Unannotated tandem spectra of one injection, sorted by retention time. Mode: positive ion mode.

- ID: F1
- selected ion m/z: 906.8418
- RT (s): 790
mz, abundance
90.9790, 0.068
124.0850, 0.218
158.9626, 0.164
200.9517, 0.071
216.9216, 0.074
226.9503, 0.869
247.1671, 0.359
294.9403, 0.207
336.9274, 0.076
362.9253, 0.968
430.8678, 0.054
430.9140, 1.000
431.9211, 0.089
498.9003, 0.570
566.8872, 0.177
634.8759, 0.209
702.8700, 0.116
770.8521, 0.043
821.0986, 0.049

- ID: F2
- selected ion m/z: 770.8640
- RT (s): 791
mz, abundance
90.9768, 0.055
158.9640, 0.141
226.9503, 1.000
227.9557, 0.047
294.9344, 0.070
362.9261, 0.406
430.9146, 0.303
498.9030, 0.094
566.8895, 0.068

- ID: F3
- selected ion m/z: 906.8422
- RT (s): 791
mz, abundance
90.9766, 0.072
124.0867, 0.156
158.9637, 0.139
174.9384, 0.071
200.9538, 0.066
226.9501, 1.000
247.1646, 0.300
294.9349, 0.138
362.9263, 0.739
363.9271, 0.077
368.8789, 0.042
404.9145, 0.068
430.9141, 0.995
432.9216, 0.043
472.9030, 0.064
488.8658, 0.046
498.9031, 0.429
499.9087, 0.072
500.8398, 0.061
500.9084, 0.040
558.8483, 0.044
566.8871, 0.304
568.9011, 0.057
568.9486, 0.046
634.8711, 0.115
702.8640, 0.085
770.8406, 0.047

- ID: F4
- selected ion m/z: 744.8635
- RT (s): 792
mz, abundance
64.9778, 0.086
83.0580, 0.059
158.9618, 0.152
200.9522, 0.865
226.9507, 0.417
280.8940, 0.056
336.9247, 1.000
378.9153, 0.061
404.9163, 0.327
406.8382, 0.070
416.8709, 0.056
430.9087, 0.054
472.9025, 0.135
540.9012, 0.077

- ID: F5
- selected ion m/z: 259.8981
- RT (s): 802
mz, abundance
72.9370, 0.146
84.9597, 1.000
88.9533, 0.065
102.9704, 0.115
113.9644, 0.051
114.9182, 0.059
132.9276, 0.114
136.9260, 0.052
139.8863, 0.053
143.8816, 0.054
156.8889, 0.130
158.9267, 0.186
160.9226, 0.074
165.1136, 0.084
174.8998, 0.173
176.9374, 0.082
188.9180, 0.112
190.8714, 0.109
192.9103, 0.153
200.8692, 0.068
202.8949, 0.099
206.9281, 0.059
208.8804, 0.107
210.9252, 0.078
217.8807, 0.051
220.9048, 0.080
224.9421, 0.051
226.8920, 0.094

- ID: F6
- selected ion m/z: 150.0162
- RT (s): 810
mz, abundance
67.9353, 1.000
68.9364, 0.115
70.9577, 0.060
71.9305, 0.158
72.9367, 0.052
85.9442, 0.081
109.9418, 0.052
113.9613, 0.054

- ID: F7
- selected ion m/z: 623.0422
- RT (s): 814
mz, abundance
331.9535, 0.067
351.9582, 0.055
393.9702, 0.188
413.9751, 0.100
415.9715, 0.136
455.9877, 0.172
457.9834, 0.064
475.9922, 0.181
477.9894, 0.381
478.9850, 0.049
540.0063, 1.000
541.0095, 0.126
558.0158, 0.345

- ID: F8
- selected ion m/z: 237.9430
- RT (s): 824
mz, abundance
55.9358, 0.163
56.9663, 0.128
72.9367, 0.143
84.9598, 1.000
96.9361, 0.092
102.9701, 0.132
112.9909, 0.077
113.9614, 0.105
131.0009, 0.114
132.9033, 0.170
133.9105, 0.164
149.0132, 0.125
150.9121, 0.100
156.8893, 0.095
160.9098, 0.139
161.9140, 0.087
167.9168, 0.260
168.9240, 0.491
169.9312, 0.412
176.9806, 0.092
178.9180, 0.244
183.9113, 0.238
185.9264, 0.370
186.9354, 0.285
201.9222, 0.278
203.9384, 0.386
204.9446, 0.257
210.9203, 0.096

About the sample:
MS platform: maXis
Study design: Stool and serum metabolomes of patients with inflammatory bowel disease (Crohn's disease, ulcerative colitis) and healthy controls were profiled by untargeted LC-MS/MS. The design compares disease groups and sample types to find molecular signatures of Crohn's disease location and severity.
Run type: blank
Title: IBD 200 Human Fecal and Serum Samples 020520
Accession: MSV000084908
